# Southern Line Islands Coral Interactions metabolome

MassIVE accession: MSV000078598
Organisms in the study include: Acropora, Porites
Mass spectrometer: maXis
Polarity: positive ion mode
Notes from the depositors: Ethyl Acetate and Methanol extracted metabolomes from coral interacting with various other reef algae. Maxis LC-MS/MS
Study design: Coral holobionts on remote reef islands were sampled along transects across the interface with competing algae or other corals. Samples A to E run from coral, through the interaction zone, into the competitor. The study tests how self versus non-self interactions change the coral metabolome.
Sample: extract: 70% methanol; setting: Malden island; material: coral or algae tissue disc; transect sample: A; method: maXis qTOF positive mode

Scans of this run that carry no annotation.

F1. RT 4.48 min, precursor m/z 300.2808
main peaks, >25% | 140.1448 263.7329 264.2376 141.1476 257.2430 247.0950
other peaks, <25% | 227.1892 244.1411 280.1635 213.1314 238.8892 264.3235 151.0978 154.9978 209.1483 210.1501 235.1715 276.1934 231.2061 242.0341 273.1488 286.2493 187.0310 250.7659 52.9192 244.0976 92.0768 139.0706

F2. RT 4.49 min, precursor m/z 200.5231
main peaks, >25% | 184.9653 140.9572 158.9674 141.9596 142.9346 182.9041 176.9747 95.0865 107.0108 114.9561 163.9624 157.9730 106.9932 170.9260 120.9561 136.0617 171.1267 177.0425 194.9077 109.1003 147.0639 130.9612 156.9715 99.0487 111.0695 132.9089 121.0678 139.0777

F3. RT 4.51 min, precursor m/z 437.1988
main peaks, >25% | 330.9561 263.1278 337.4069 367.3718 235.1235 282.9122 305.1252 338.9075 205.0706 366.8723 416.8762 233.1198 383.0620 306.1064 129.1093 202.9613 423.2356 315.1917 357.8102 279.1187 333.8700 364.2884 375.0449 207.0534 252.9012 390.8610 435.2554 342.8541

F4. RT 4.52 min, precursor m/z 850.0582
main peaks, >25% | 807.9951 632.6057 707.1833 113.8874 473.4191 756.9941 153.0516 724.8055 339.2227 732.7467 692.6508 847.8808 681.4399 690.6775 773.6385 536.7576 390.8452 550.0731
other peaks, <25% | 671.6557 808.9980 748.7480 656.8621 666.3791 603.9828 465.3218

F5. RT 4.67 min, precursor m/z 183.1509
main peaks, >25% | 174.9717 101.9499 133.9781 136.9548 114.9562 120.9409 143.0704 126.9677 102.9651 97.9880 152.9531 116.0814 120.9563 116.9321 152.9950 124.9884 156.9630 98.9597 118.9443

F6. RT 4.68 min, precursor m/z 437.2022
main peaks, >25% | 178.9998 378.8730 279.8674 281.2041 159.0808 435.2400 132.9825 368.8535 339.0028 349.8919 167.0376 345.2501 396.2149 332.9869 212.0463 393.1308 372.8588 341.2308 402.8546 303.1176 305.1704 217.8535 295.8345 349.1700 366.1407 192.9428 390.8177

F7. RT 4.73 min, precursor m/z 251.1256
main peaks, >25% | 216.9367 234.9462 170.1022 123.0645 209.9300 195.9122 198.9180 105.0679 222.1247 200.9643 134.0702 179.9303 158.9301 97.9899 144.0337 194.9064 172.9957 180.9141 190.0975 211.0620 174.9199 130.0109 196.9387 203.0349 235.9361 168.9205
other peaks, <25% | 155.9807 69.9483

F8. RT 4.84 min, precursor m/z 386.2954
main peaks, >25% | 326.9743 109.1000 289.8773 336.8980 242.8616 289.1493 95.0822 282.1426 224.9069 308.9228 179.1782 317.9147 144.1030 260.1241 125.0974 151.1051 165.1752 279.0155 310.8814 313.8714 283.8300 343.1931 149.1348 235.0992 337.3848 284.9376 380.1148 201.0969

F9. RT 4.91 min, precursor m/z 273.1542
main peaks, >25% | 234.9526 172.0757 244.1285 253.1294 256.1944 212.0697 243.1133 164.0672 201.0634 133.0951 199.9108 220.9279 224.9069 154.9949 246.1391 149.0135 192.1173 203.1090 226.9231 255.1410 141.1464 159.1186 164.8457 227.1391

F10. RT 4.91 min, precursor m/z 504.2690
main peaks, >25% | 504.2644 488.7423 294.8566 51.9279 195.8484 399.1961 195.1277 362.3919 236.1535 289.1260 338.8786 250.1836 412.8512 320.9530 214.1209 405.3596 371.2353 391.2156 480.2391 277.1374 346.0719 391.3022 486.2550 195.1054 258.0997 404.4064 484.2295 225.1069

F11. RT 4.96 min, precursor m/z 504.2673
main peaks, >25% | 504.2619 414.8552 276.0846 349.0140 254.0928 359.2952 338.1313 164.9222 438.8172 223.0897 239.1695 387.1829 419.1756 333.3903 387.8411 408.7846 280.1839 286.2968 365.1400 502.4684 198.0409 243.1225 358.8238 489.1469
other peaks, <25% | 345.2021 418.8293 227.1599 375.2031

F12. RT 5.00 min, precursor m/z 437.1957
main peaks, >25% | 437.1947
other peaks, <25% | 435.2501 303.8371 253.1168 242.1120 322.1094 309.2523 227.1871 299.1201 209.0719 141.1039 323.1354 268.0811 282.8590 204.1514 349.0701 377.1567 237.1456 259.1048 386.7447 158.9630 183.1324 245.0942 419.1881 336.2604 350.2126 302.1673 312.8150
